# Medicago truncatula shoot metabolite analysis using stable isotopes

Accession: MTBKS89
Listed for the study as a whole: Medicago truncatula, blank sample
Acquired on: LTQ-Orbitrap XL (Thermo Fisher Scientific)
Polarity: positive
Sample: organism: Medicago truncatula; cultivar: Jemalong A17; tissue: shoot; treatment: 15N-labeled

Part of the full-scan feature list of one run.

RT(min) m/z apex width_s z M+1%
10.31 215.016 8.2e5 19 1 8
10.31 193.035 3.0e5 26 - -
10.31 145.513 2.1e5 26 - -
10.31 175.024 1.6e5 28 - -
10.31 230.990 1.4e5 28 - -
10.31 212.008 1.4e5 12 - -
10.31 157.021 1.2e5 26 - -
10.37 283.114 3.3e5 12 1 9
10.37 266.087 1.5e5 12 1 10
10.37 288.069 1.4e5 12 1 10
10.39 222.061 1.7e5 14 - -
10.49 171.149 3.8e5 23 - -
10.49 107.070 1.7e5 27 - -
10.52 167.013 1.4e5 78 - -
10.58 113.133 1.6e5 398 1 10
10.64 171.149 3.6e5 13 - -
10.64 184.058 2.2e5 13 1 5
10.64 159.547 1.4e5 19 2 13
10.71 284.171 4.3e5 13 1 11
10.71 163.060 3.9e5 11 - -
10.71 144.542 2.2e5 9 - -
10.71 145.050 2.1e5 13 - -
10.71 277.069 1.4e5 18 1 12
10.74 314.145 1.3e5 13 - -
10.80 135.055 5.8e5 29 - -
10.80 312.129 2.7e5 13 1 13
10.83 144.542 4.2e5 9 - -
10.83 259.121 1.8e5 10 1 13
10.88 227.064 4.2e5 12 1 6
10.88 228.061 3.1e5 12 1 7
10.88 410.154 1.2e5 9 - -
10.91 145.050 3.6e5 12 - -
10.94 436.171 2.2e5 16 2 38
10.97 163.060 7.3e5 14 - -
10.97 153.547 4.9e5 33 - -
11.00 347.129 1.2e5 13 2 26
11.03 163.060 6.5e5 24 - -
11.06 144.542 3.9e5 16 - -
11.12 263.088 7.9e5 15 1 10
11.12 264.085 2.9e5 14 1 10
11.12 131.047 2.3e5 15 1 6
11.12 130.050 1.2e5 15 - -
11.19 436.343 3.3e5 227 - -
11.26 145.050 5.1e5 8 - -
11.26 293.055 4.4e5 51 - -
11.29 299.072 1.2e5 45 - -
11.32 144.542 5.4e5 26 - -
11.32 308.019 1.2e5 49 - -
11.35 501.150 5.7e5 15 1 19
11.35 540.218 4.6e5 9 2 49
11.35 247.058 4.1e5 13 1 9
11.35 470.109 3.4e5 13 1 14
11.35 441.155 2.5e5 13 1 19
11.35 518.140 2.4e5 15 1 19
11.35 461.162 2.4e5 13 1 20
11.35 371.155 2.1e5 11 1 15
11.35 227.126 1.7e5 15 - -
11.35 444.157 1.6e5 9 2 32
11.35 340.109 1.6e5 13 2 25
11.35 417.197 1.4e5 9 1 16
11.38 254.160 5.0e5 15 1 10
11.38 127.039 1.8e5 19 1 8
11.41 153.547 6.3e5 13 2 11
11.44 145.050 7.4e5 12 1 6
11.58 310.075 5.1e5 10 - -
11.58 309.576 5.1e5 10 1 18
11.61 309.078 3.2e5 10 - -
11.61 308.579 1.3e5 10 - -
11.65 269.123 6.1e5 10 1 10
11.65 107.070 2.1e5 12 - -
11.65 307.079 1.7e5 12 1 22
11.65 154.039 1.5e5 8 - -
11.75 125.986 3.3e5 140 - -
11.79 221.092 2.7e5 7 - -
11.82 325.098 6.4e5 11 1 12
11.82 324.101 2.4e5 11 1 11
11.82 283.139 2.0e5 11 1 14
11.86 173.140 1.6e5 10 - -
11.86 305.121 1.6e5 18 1 13
11.86 249.108 1.3e5 11 - -
11.89 133.099 7.0e5 6 - -
11.89 229.155 1.7e5 47 1 11
11.99 285.121 5.4e5 8 1 15
11.99 222.089 4.0e5 12 1 12
11.99 286.119 3.0e5 8 - -
11.99 284.124 2.6e5 8 - -
11.99 300.166 1.4e5 22 1 15
11.99 177.053 1.4e5 12 - -
11.99 175.087 1.2e5 10 1 12
11.99 176.056 1.2e5 12 - -
12.02 317.085 4.0e5 10 1 13
12.02 295.103 2.0e5 12 1 13
12.02 187.542 1.3e5 12 - -
12.02 340.161 1.2e5 12 - -
12.05 427.195 2.5e5 11 1 17
12.05 326.145 1.6e5 10 - -
12.05 354.176 1.3e5 10 - -
12.05 171.058 1.2e5 8 - -
12.08 388.182 7.4e5 8 1 14
12.08 393.137 3.3e5 8 - -
12.08 503.247 2.7e5 8 - -
12.08 191.068 2.4e5 11 - -
12.08 247.071 2.0e5 10 - -
12.08 115.029 1.5e5 8 - -
12.12 275.110 1.5e5 9 - -
12.12 367.172 1.5e5 7 - -
12.12 385.220 1.3e5 7 - -
12.15 158.081 7.2e5 7 1 7
12.15 133.103 1.2e5 17 - -
12.15 251.048 1.2e5 15 - -
12.15 253.128 1.2e5 9 - -
12.18 195.088 5.1e5 88 - -
12.18 159.078 4.8e5 11 1 7
12.18 269.161 3.0e5 9 1 9
12.18 180.063 2.1e5 11 - -
12.18 181.060 1.3e5 11 - -
12.21 273.095 2.6e5 9 1 10
12.21 296.171 2.4e5 9 1 13
12.21 268.139 2.0e5 9 1 13
12.27 332.134 1.9e5 9 - -
12.33 316.086 7.4e5 9 - -
12.33 633.158 4.5e5 7 1 18
12.33 632.161 3.8e5 9 - -
12.33 315.587 3.0e5 7 - -
12.33 189.053 2.8e5 13 1 8
12.33 320.134 2.2e5 16 1 16
12.33 188.056 2.2e5 13 1 8
12.33 318.081 1.8e5 9 - -
12.33 631.164 1.7e5 9 - -
12.33 342.116 1.6e5 7 - -
12.39 388.136 6.9e5 9 1 16
12.39 284.171 1.7e5 15 1 13
12.39 239.113 1.6e5 15 1 8
12.42 182.081 5.1e5 7 1 8
12.42 165.055 2.7e5 11 1 9
12.42 242.152 1.9e5 34 - -
12.46 493.169 5.4e5 7 1 19
12.46 241.155 3.4e5 34 1 13
12.46 263.035 1.3e5 7 - -
12.46 532.188 1.2e5 18 1 15
12.49 243.149 4.2e5 34 1 14
12.51 175.026 4.1e5 9 2 16
12.51 195.539 2.7e5 21 2 20
12.51 249.061 2.3e5 11 1 9
12.51 216.064 1.8e5 20 - -
12.51 260.124 1.4e5 21 - -
12.51 133.102 1.3e5 10 - -
12.54 442.193 5.0e5 10 - -
12.54 215.067 3.8e5 20 1 8
12.54 347.158 2.2e5 7 - -
12.57 133.105 1.4e5 14 - -
12.60 176.092 2.4e5 12 - -
12.60 177.089 1.2e5 10 - -
12.63 139.089 5.0e5 9 1 12
12.66 638.215 7.6e5 7 1 22
12.66 643.170 7.2e5 7 1 22
12.66 121.065 5.4e5 9 1 9
12.66 175.026 4.9e5 11 - -
12.66 330.071 4.7e5 7 1 4
12.66 349.045 4.0e5 20 1 11
12.66 659.135 3.9e5 7 1 24
12.66 621.188 3.3e5 7 1 24
12.66 329.122 3.2e5 20 - -
12.66 449.179 2.4e5 7 1 21
12.66 231.050 2.4e5 20 1 7
12.66 184.031 2.0e5 21 2 12
12.66 127.039 1.6e5 23 - -
12.66 355.062 1.4e5 20 - -
12.66 300.166 1.3e5 13 1 16
12.66 665.152 1.2e5 18 1 33
12.69 349.054 3.9e5 20 1 14
12.69 664.231 1.7e5 44 1 29
12.69 242.055 1.2e5 9 - -
12.72 272.093 8.5e5 7 - -
12.72 333.111 3.2e5 9 1 14
12.72 271.095 2.7e5 10 1 13
12.72 332.114 2.3e5 9 - -
12.72 186.957 1.5e5 136 - -
12.82 237.087 1.5e5 12 1 12
12.88 166.555 3.2e5 16 2 14
12.88 337.081 1.4e5 16 1 18
12.91 666.246 3.2e5 17 1 25
12.91 649.220 2.5e5 19 1 24
12.91 671.202 1.5e5 19 1 27
12.95 298.186 4.6e5 16 1 14
12.95 451.193 1.5e5 18 - -
12.95 388.182 1.3e5 16 1 14
12.98 217.107 4.5e5 11 1 10
13.01 323.093 4.1e5 10 - -
13.01 647.173 3.1e5 10 1 21
13.01 646.177 2.2e5 10 - -
13.01 325.088 1.7e5 10 - -
13.04 322.096 1.5e5 10 2 67
13.15 289.085 3.6e5 10 1 12
13.15 288.087 2.2e5 10 - -
13.21 284.134 3.5e5 12 1 9
13.21 296.171 2.3e5 30 1 13
13.21 289.090 2.0e5 12 - -
13.25 468.154 1.7e5 8 - -
13.28 173.073 2.9e5 10 1 7
